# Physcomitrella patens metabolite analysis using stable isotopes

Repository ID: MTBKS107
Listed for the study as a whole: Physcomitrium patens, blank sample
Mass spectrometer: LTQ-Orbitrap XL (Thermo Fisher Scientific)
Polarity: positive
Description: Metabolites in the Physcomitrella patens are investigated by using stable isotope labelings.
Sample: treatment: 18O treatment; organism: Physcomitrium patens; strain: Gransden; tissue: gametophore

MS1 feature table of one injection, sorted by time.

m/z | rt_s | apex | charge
151.032 | 277 | 8.0e4 | -
151.038 | 277 | 7.6e4 | -
114.988 | 277 | 7.6e4 | -
200.973 | 277 | 7.4e4 | -
255.939 | 277 | 5.8e4 | 1
267.929 | 277 | 5.6e4 | -
139.527 | 277 | 5.4e4 | -
181.988 | 277 | 5.3e4 | -
140.962 | 277 | 4.3e4 | -
228.108 | 277 | 4.1e4 | -
143.997 | 277 | 3.9e4 | -
110.011 | 277 | 3.8e4 | -
162.563 | 277 | 3.7e4 | -
280.993 | 277 | 3.7e4 | -
174.025 | 277 | 3.5e4 | -
151.041 | 277 | 3.3e4 | -
268.948 | 277 | 3.2e4 | -
170.047 | 277 | 3.0e4 | -
151.045 | 277 | 2.9e4 | -
110.006 | 277 | 2.6e4 | -
182.962 | 277 | 2.5e4 | -
353.947 | 277 | 2.3e4 | -
281.944 | 277 | 2.3e4 | -
150.494 | 277 | 2.2e4 | -
279.911 | 277 | 2.0e4 | -
151.048 | 277 | 2.0e4 | -
185.023 | 277 | 2.0e4 | -
151.050 | 277 | 1.9e4 | -
151.022 | 277 | 1.9e4 | -
110.012 | 277 | 1.9e4 | -
295.969 | 277 | 1.8e4 | -
198.940 | 277 | 1.7e4 | -
138.511 | 277 | 1.7e4 | -
216.951 | 277 | 1.6e4 | -
151.024 | 277 | 1.6e4 | -
107.001 | 277 | 1.6e4 | -
151.009 | 277 | 1.4e4 | -
184.986 | 279 | 3.1e4 | -
168.025 | 279 | 1.9e4 | -
123.531 | 279 | 1.6e4 | -
126.937 | 279 | 1.4e4 | -
167.963 | 279 | 1.4e4 | -
122.586 | 286 | 2.4e4 | -
228.171 | 286 | 1.6e4 | -
139.098 | 291 | 1.4e4 | -
132.004 | 294 | 2.4e4 | -
102.571 | 294 | 2.1e4 | -
176.032 | 294 | 1.9e4 | -
195.088 | 297 | 9.1e4 | -
212.176 | 297 | 7.7e4 | 1
204.027 | 297 | 6.5e4 | 1
147.112 | 297 | 4.7e4 | -
110.020 | 297 | 4.7e4 | -
436.342 | 297 | 4.5e4 | -
283.263 | 299 | 4.2e4 | -
250.051 | 299 | 3.7e4 | -
153.127 | 299 | 2.5e4 | -
227.035 | 299 | 2.1e4 | -
268.061 | 299 | 1.5e4 | -
133.097 | 302 | 4.2e4 | -
179.070 | 302 | 3.9e4 | 1
279.004 | 302 | 3.1e4 | -
191.954 | 302 | 3.0e4 | -
230.985 | 302 | 2.4e4 | -
209.964 | 302 | 2.3e4 | -
233.980 | 302 | 1.8e4 | -
112.018 | 302 | 1.7e4 | -
1092.383 | 302 | 1.6e4 | 1
236.939 | 302 | 1.6e4 | -
102.055 | 307 | 1.2e5 | -
960.340 | 307 | 1.0e5 | 1
201.993 | 307 | 7.8e4 | -
203.997 | 307 | 4.0e4 | -
161.128 | 307 | 2.2e4 | -
202.030 | 312 | 1.1e5 | -
140.011 | 312 | 1.1e5 | -
429.240 | 312 | 6.8e4 | -
201.089 | 312 | 6.3e4 | -
352.816 | 312 | 3.5e4 | -
409.271 | 312 | 2.1e4 | -
762.668 | 314 | 1.4e5 | -
594.745 | 314 | 1.3e5 | -
846.629 | 314 | 1.1e5 | -
426.822 | 314 | 1.1e5 | -
258.899 | 314 | 8.5e4 | -
227.116 | 314 | 8.4e4 | -
680.704 | 314 | 7.4e4 | -
231.989 | 314 | 6.6e4 | -
122.922 | 314 | 6.4e4 | -
764.666 | 314 | 6.2e4 | -
866.599 | 314 | 5.9e4 | -
192.910 | 314 | 5.9e4 | -
782.637 | 314 | 5.8e4 | -
698.676 | 314 | 5.5e4 | -
614.715 | 314 | 5.2e4 | -
596.743 | 314 | 5.1e4 | -
315.950 | 314 | 5.0e4 | -
194.033 | 314 | 4.8e4 | -
209.105 | 314 | 4.1e4 | -
483.873 | 314 | 3.9e4 | -
